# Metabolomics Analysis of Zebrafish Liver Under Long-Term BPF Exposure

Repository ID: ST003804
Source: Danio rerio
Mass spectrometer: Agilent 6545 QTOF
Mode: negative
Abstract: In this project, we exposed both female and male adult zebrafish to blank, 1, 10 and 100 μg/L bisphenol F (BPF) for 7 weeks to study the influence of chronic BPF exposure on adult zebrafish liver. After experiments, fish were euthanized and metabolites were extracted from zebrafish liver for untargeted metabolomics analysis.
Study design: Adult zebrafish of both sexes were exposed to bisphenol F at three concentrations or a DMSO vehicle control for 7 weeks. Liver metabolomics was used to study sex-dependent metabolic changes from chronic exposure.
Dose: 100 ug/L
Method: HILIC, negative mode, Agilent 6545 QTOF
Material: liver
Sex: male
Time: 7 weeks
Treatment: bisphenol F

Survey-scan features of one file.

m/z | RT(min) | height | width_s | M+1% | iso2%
215.1 | 1.33 | 5.0e2 | 11 | - | -
229.1 | 1.33 | 4.1e2 | 8 | - | -
147.0 | 1.33 | 3.3e2 | 8 | - | -
84.0 | 1.35 | 1.6e3 | 16 | - | -
208.9 | 1.35 | 6.7e2 | 14 | - | -
343.1 | 1.35 | 5.4e2 | 9 | - | -
705.3 | 1.35 | 3.7e2 | 7 | - | -
95.0 | 1.37 | 1.1e4 | 68 | - | -
173.0 | 1.37 | 3.6e3 | 13 | - | -
155.0 | 1.37 | 7.8e2 | 12 | - | -
184.1 | 1.37 | 5.0e2 | 8 | - | -
128.0 | 1.37 | 3.2e2 | 7 | - | -
232.9 | 1.38 | 5.1e2 | 13 | - | -
560.9 | 1.38 | 4.0e2 | 20 | - | -
210.9 | 1.40 | 3.2e2 | 11 | - | -
174.0 | 1.42 | 4.9e2 | 10 | - | -
175.0 | 1.42 | 3.0e2 | 6 | - | -
485.1 | 1.48 | 4.7e2 | 17 | - | -
194.9 | 1.50 | 1.9e3 | 31 | - | -
272.9 | 1.52 | 4.5e2 | 23 | - | -
91.0 | 1.57 | 7.3e3 | 10 | 6 | -
242.1 | 1.57 | 2.0e3 | 7 | - | -
134.0 | 1.58 | 8.6e2 | 7 | - | -
75.0 | 1.58 | 4.6e2 | 6 | - | -
195.9 | 1.58 | 3.5e2 | 27 | - | -
198.0 | 1.58 | 3.3e2 | 11 | - | -
284.3 | 1.60 | 3.1e2 | 8 | - | -
143.1 | 1.62 | 4.9e2 | 34 | - | -
87.0 | 1.65 | 4.9e2 | 33 | - | -
171.1 | 1.65 | 2.6e2 | 6 | - | -
352.3 | 1.65 | 2.6e2 | 7 | - | -
337.9 | 1.67 | 3.2e3 | 194 | - | -
339.9 | 1.67 | 1.2e3 | 202 | - | -
136.0 | 1.67 | 8.2e2 | 11 | - | -
336.9 | 1.67 | 4.1e2 | 28 | - | -
250.0 | 1.67 | 3.6e2 | 7 | - | -
101.0 | 1.68 | 1.0e3 | 5 | - | -
239.1 | 1.68 | 5.2e2 | 12 | - | -
325.2 | 1.70 | 1.5e3 | 17 | - | -
213.1 | 1.70 | 7.6e2 | 9 | - | -
